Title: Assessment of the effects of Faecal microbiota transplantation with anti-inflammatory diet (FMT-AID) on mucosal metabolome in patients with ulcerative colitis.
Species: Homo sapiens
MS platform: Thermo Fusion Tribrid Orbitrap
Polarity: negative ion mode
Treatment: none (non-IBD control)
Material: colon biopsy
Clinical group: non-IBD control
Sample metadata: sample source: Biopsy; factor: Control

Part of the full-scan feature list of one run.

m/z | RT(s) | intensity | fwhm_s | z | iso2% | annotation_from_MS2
303.0858 | 536 | 1.7e5 | 7 | - | - |
228.1606 | 537 | 1.4e5 | 7 | - | - | C12H22NO3-
159.1026 | 539 | 5.9e5 | 9 | 1 | - |
183.1026 | 539 | 1.2e5 | 11 | 1 | - | C10H15O3-
213.1133 | 539 | 1.1e5 | 23 | 1 | - |
115.9205 | 543 | 1.0e6 | 48 | - | - |
225.1133 | 543 | 1.6e5 | 9 | - | - | C12H17O4-
116.9207 | 543 | 1.1e5 | 137 | - | - |
112.9855 | 544 | 1.3e6 | 18 | - | - |
418.2350 | 544 | 1.8e5 | 7 | 1 | - | C22H32N3O5-
311.0810 | 544 | 1.7e5 | 7 | - | - |
375.0970 | 544 | 1.7e5 | 7 | - | - |
372.2294 | 544 | 1.1e5 | 7 | 1 | - |
91.0035 | 546 | 5.3e6 | 14 | - | - |
462.2992 | 546 | 3.5e5 | 25 | 1 | - | C23H45NO6P-
251.0926 | 546 | 1.9e5 | 7 | 1 | - | C13H15O5-
169.0869 | 546 | 1.7e5 | 9 | - | - |
221.0820 | 548 | 4.5e5 | 7 | 1 | - | C12H13O4-
215.1289 | 548 | 2.3e5 | 7 | - | - |
325.1659 | 548 | 1.2e5 | 7 | 1 | - |
203.1289 | 548 | 1.1e5 | 9 | - | - |
362.1724 | 550 | 1.6e5 | 7 | 1 | - | C18H24N3O5-
429.2132 | 552 | 2.0e5 | 7 | 1 | - | C21H33O9-
89.0243 | 553 | 1.0e6 | 9 | - | - |
227.1289 | 553 | 1.5e5 | 9 | 1 | - |
91.0035 | 555 | 5.3e6 | 9 | - | - |
313.1196 | 555 | 1.4e6 | 11 | 1 | 1 | C17H17N2O4-
242.1763 | 555 | 7.3e5 | 7 | 1 | - |
91.0035 | 557 | 5.1e6 | 7 | - | - |
193.0870 | 557 | 5.3e5 | 9 | 1 | - |
190.9284 | 557 | 1.1e5 | 87 | - | - |
154.9741 | 557 | 1.1e5 | 18 | - | - |
253.1447 | 559 | 7.2e5 | 9 | 1 | - | C14H21O4-
321.1321 | 559 | 2.3e5 | 5 | - | - | C15H22NaO6-
369.2285 | 559 | 1.0e5 | 21 | - | - |
91.0035 | 560 | 5.3e6 | 32 | - | - |
251.0926 | 560 | 4.1e5 | 11 | 1 | - |
207.1027 | 560 | 3.3e5 | 11 | 1 | - |
269.1396 | 562 | 3.0e5 | 9 | 1 | - | C14H21O5-
383.2441 | 562 | 1.0e5 | 14 | 1 | - |
